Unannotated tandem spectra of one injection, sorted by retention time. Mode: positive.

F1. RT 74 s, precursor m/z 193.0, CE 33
174.8:100 146.9:6

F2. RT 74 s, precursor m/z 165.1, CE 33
133.0:100 106.9:42 105.9:22 132.0:17 131.0:12 121.1:9 85.0:6 83.9:5 134.0:5

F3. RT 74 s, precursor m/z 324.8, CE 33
292.0:100 163.1:29 306.7:10 305.8:8 307.5:7

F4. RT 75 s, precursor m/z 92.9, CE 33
93.0:100 75.0:19 82.8:2 60.7:1

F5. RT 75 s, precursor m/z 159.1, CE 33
159.0:100 118.0:4 103.9:3 141.0:2 57.9:1 142.2:1 102.1:1 132.0:1 123.1:1 140.0:1 144.0:1

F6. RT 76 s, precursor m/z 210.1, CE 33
193.0:100 174.9:6

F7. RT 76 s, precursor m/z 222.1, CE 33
186.9:100 204.9:13 168.9:11 204.1:11 112.9:8

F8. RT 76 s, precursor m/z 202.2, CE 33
102.0:100 145.9:10 62.0:7

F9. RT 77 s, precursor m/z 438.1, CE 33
394.0:100

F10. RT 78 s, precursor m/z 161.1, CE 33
161.2:100 144.0:20 106.9:6 118.2:4 143.0:2 146.1:2 130.0:1 132.0:1 119.1:1 106.0:1 159.1:1 133.0:1

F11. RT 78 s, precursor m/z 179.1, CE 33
132.0:100 148.1:10 133.0:9 130.0:7 161.0:5 162.0:5 120.0:5

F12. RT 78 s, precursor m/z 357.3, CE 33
179.1:100 132.0:5

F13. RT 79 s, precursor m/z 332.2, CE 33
314.2:100 315.2:12 170.1:8 152.0:6

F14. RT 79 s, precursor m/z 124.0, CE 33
106.8:100 124.0:5

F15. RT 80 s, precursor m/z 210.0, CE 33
192.9:100 175.0:6

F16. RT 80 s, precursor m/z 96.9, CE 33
96.9:100 95.9:36

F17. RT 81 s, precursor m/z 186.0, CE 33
169.0:100 139.9:23

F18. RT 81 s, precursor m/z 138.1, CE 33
121.0:100

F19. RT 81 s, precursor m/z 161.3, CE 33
144.0:100 132.0:67 106.9:25 161.1:22 106.0:5

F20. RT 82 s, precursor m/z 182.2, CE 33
164.9:100 136.0:23

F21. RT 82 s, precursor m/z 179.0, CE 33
131.9:100 148.0:9 133.0:8 129.9:7 161.0:7 120.1:5 162.0:4

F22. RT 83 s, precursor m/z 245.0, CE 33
112.9:100

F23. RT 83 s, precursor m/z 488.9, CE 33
245.0:100 470.2:6

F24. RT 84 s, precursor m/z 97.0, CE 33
96.9:100 69.0:1

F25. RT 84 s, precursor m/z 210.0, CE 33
192.9:100 177.9:6 175.0:6

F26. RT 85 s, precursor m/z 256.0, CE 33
238.9:100

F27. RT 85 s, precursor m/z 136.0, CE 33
118.9:100 136.0:31 88.8:10

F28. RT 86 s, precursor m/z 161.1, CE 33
144.0:100 107.0:27 161.1:7 132.0:7 143.0:5 105.8:4

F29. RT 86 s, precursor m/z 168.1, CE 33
150.9:100 125.9:51

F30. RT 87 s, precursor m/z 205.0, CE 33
188.0:100 187.1:64 186.1:33 170.0:21 149.0:7 169.1:6

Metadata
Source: Nicotiana tabacum
Sample: method: LC-MS positive ion mode, Thermo LTQ; material: leaf; strain: White Burley
Data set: M-CMV infected Nicotiana tabacum
